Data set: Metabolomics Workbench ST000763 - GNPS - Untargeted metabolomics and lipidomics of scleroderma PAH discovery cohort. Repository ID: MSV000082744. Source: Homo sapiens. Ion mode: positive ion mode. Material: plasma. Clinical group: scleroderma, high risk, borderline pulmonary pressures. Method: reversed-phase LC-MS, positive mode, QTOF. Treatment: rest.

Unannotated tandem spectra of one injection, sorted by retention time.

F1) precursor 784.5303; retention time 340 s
strong (>30%): 184.073 219.173
medium (5-30%): 185.073 766.539
weak (<5%): 125.001 186.076 203.144 599.513 625.503 725.458 726.565 767.514 767.553 782.559

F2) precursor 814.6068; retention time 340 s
strong (>30%): 756.553
medium (5-30%): 184.073 814.600
weak (<5%): 631.471 755.458

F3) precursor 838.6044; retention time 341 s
strong (>30%): 780.554
medium (5-30%): 184.073 838.603
weak (<5%): 778.533

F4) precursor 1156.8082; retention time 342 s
strong (>30%): 778.536 779.537 1156.805
medium (5-30%): 595.470 719.462 720.463 725.557 756.553 780.541 802.543
weak (<5%): 184.071 573.493 596.481 666.481 703.563 703.589 704.571 726.535 726.557 726.599 727.558 730.519 741.519 752.526 753.523 757.558 765.040 801.558 803.534 803.559 804.524 804.573 806.576 852.520 852.551 854.553

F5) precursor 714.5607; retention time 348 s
strong (>30%): 184.074 573.488 666.482 703.574
medium (5-30%): 542.491 704.581
weak (<5%): 502.500 520.516 543.494 667.483 685.569

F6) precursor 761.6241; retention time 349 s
strong (>30%): 703.575
medium (5-30%): 184.074 761.613
weak (<5%): 685.568

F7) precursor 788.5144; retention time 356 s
strong (>30%): 184.073 603.534 647.502 730.592
medium (5-30%): 729.486 729.588
weak (<5%): 185.077 361.275 599.503 605.507

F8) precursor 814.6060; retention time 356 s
strong (>30%): 629.539 756.552
medium (5-30%): 184.073 627.530 628.537 673.517
weak (<5%): 341.309 342.309 343.312 755.476

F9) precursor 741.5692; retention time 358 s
strong (>30%): 600.505 741.559
medium (5-30%): 184.074
weak (<5%): 185.077 557.504 558.514 599.505 681.510 682.456 682.505 727.580 728.567 729.588 732.557 736.061 736.564 739.198

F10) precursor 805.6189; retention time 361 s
strong (>30%): 184.073 805.616
medium (5-30%): 622.491 746.484 782.571
weak (<5%): 125.001 414.280 415.273 478.330 550.332 577.516 599.497 600.516 621.481 645.475 732.537 732.571 745.496 746.439 769.457 769.492 783.567 787.608 788.534 803.996

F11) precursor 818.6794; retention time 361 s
strong (>30%): 184.073 806.571 807.566 808.577
medium (5-30%): 645.485 646.487 769.477 770.481 771.488
weak (<5%): 185.077 550.333 552.331 624.509 627.533 647.475 647.497 747.587 760.559 809.588 810.588

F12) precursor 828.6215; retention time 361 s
strong (>30%): 645.486 769.478
medium (5-30%): 623.503
weak (<5%): 146.981 770.570
